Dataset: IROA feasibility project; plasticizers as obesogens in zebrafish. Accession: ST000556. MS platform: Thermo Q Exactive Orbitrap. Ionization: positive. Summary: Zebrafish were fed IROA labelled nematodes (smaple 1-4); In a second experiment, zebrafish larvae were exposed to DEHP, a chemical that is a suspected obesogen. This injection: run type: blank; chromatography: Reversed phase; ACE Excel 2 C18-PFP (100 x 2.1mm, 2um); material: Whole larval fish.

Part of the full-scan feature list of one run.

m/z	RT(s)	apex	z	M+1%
83.517	432	4.7e4	-	-
166.086	433	8.8e4	1	11
97.029	433	6.9e4	-	-
138.091	433	7.1e4	-	-
203.091	434	5.4e4	-	-
186.112	434	5.3e4	-	-
70.514	434	4.8e4	-	-
208.094	434	6.2e4	-	-
90.507	434	5.7e4	-	-
128.547	434	4.6e4	-	-
250.127	434	3.7e4	-	-
258.143	435	7.7e4	-	-
138.128	435	1.6e5	-	-
83.536	435	9.7e4	-	-
83.037	436	6.7e4	-	-
83.517	436	5.4e4	-	-
188.128	436	5.9e4	-	-
177.113	437	9.0e4	2	18
130.509	437	4.2e4	-	-
91.528	437	4.0e4	-	-
102.091	437	1.2e5	-	-
353.219	437	4.6e4	1	25
82.022	438	1.4e5	-	-
178.123	438	1.1e5	1	15
83.037	438	7.5e4	-	-
171.065	438	4.2e4	-	-
189.076	438	4.4e4	-	-
206.102	439	4.8e4	-	-
155.041	439	4.2e4	-	-
143.534	439	3.9e4	-	-
91.524	439	1.3e5	-	-
102.061	439	4.2e4	-	-
305.156	440	2.0e5	1	14
161.064	440	6.5e4	-	-
300.201	440	3.4e5	1	12
283.174	440	1.9e5	1	13
83.536	440	9.3e4	-	-
209.078	440	5.2e4	-	-
136.112	441	3.4e5	1	9
223.093	441	2.7e5	1	13
